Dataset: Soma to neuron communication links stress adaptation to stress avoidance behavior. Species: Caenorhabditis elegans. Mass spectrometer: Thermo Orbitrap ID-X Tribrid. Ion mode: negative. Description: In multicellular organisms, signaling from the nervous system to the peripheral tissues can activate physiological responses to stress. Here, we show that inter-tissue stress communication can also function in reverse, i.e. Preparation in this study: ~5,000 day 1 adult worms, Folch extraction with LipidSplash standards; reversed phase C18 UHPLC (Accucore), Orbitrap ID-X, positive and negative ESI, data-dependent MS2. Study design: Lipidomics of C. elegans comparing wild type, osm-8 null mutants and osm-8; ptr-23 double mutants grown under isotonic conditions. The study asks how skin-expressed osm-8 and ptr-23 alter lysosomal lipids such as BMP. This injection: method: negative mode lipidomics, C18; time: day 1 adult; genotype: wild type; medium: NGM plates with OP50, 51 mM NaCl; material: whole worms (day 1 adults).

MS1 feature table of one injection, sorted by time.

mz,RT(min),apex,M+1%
425.291,6.56,7.3e4,-
469.353,6.56,7.1e4,-
483.369,6.56,6.2e4,-
390.312,6.56,5.5e4,-
284.122,6.56,5.3e4,-
415.306,6.56,4.8e4,-
461.312,6.56,4.7e4,-
603.339,6.56,4.6e4,-
474.242,6.56,4.5e4,-
870.528,6.59,2.8e5,56
587.489,6.59,2.5e5,34
884.487,6.59,1.7e5,52
896.565,6.59,1.7e5,67
755.465,6.59,1.3e5,-
533.297,6.59,1.3e5,-
485.312,6.59,6.0e4,-
443.301,6.59,5.8e4,-
563.307,6.59,5.6e4,-
520.284,6.59,5.3e4,-
405.249,6.59,5.3e4,-
411.239,6.59,5.1e4,-
477.307,6.59,4.6e4,-
429.322,6.59,4.4e4,-
499.364,6.59,4.3e4,-
309.280,6.61,3.4e5,-
399.239,6.61,1.1e5,-
397.296,6.61,6.3e4,-
455.301,6.61,5.9e4,-
344.179,6.61,5.8e4,-
499.327,6.61,5.7e4,-
409.332,6.61,5.2e4,-
353.306,6.61,5.1e4,-
478.274,6.61,4.7e4,-
485.348,6.61,4.5e4,-
457.317,6.61,4.4e4,-
311.295,6.64,1.4e5,-
411.311,6.64,6.4e4,-
543.281,6.64,5.3e4,-
446.247,6.64,5.3e4,-
760.513,6.66,1.2e5,-
401.291,6.66,5.6e4,-
860.499,6.66,5.3e4,-
389.145,6.66,5.2e4,-
267.160,6.66,4.8e4,-
439.306,6.66,4.6e4,-
620.414,6.69,2.3e5,-
967.550,6.69,1.9e5,-
887.519,6.69,1.1e5,49
529.302,6.69,5.5e4,-
383.316,6.69,5.5e4,-
404.200,6.69,4.7e4,-
772.513,6.71,1.2e5,44
799.455,6.71,1.0e5,-
369.228,6.71,5.0e4,-
844.570,6.74,1.1e5,49
768.482,6.74,5.5e4,-
898.580,6.74,4.5e4,-
878.555,6.77,6.3e4,-
437.203,6.77,4.4e4,-
880.570,6.79,1.4e5,40
845.506,6.79,9.9e4,-
453.234,6.79,4.6e4,-
784.513,6.82,2.2e5,43
808.513,6.82,4.5e4,-
888.596,6.84,9.1e4,52
577.287,6.84,5.2e4,-
794.497,6.87,1.4e5,-
313.078,6.87,7.7e4,-
593.282,6.87,4.8e4,-
812.536,6.87,4.6e4,-
445.353,6.89,2.3e5,-
1024.550,6.89,6.4e4,-
900.596,6.89,5.1e4,-
563.271,6.92,4.7e4,-
563.235,6.94,3.9e5,40
587.307,6.94,4.4e4,-
587.489,6.97,1.2e5,-
411.202,6.97,5.2e4,-
409.296,6.97,4.6e4,-
274.101,6.97,4.6e4,-
775.455,6.99,1.9e5,56
942.546,7.02,3.7e5,60
257.212,7.02,5.7e4,-
309.134,7.02,4.5e4,-
645.295,7.04,1.4e5,37
339.327,7.04,1.2e5,-
846.528,7.04,1.2e5,75
339.254,7.04,6.9e4,-
340.294,7.04,6.5e4,-
880.570,7.04,6.3e4,-
533.333,7.04,5.0e4,-
861.492,7.04,4.5e4,-
796.513,7.07,2.0e5,46
760.513,7.07,1.6e5,44
863.519,7.07,1.0e5,56
270.216,7.07,5.5e4,-
836.500,7.07,5.3e4,-
1025.553,7.07,4.8e4,-
281.176,7.07,4.7e4,-
471.296,7.07,4.6e4,-
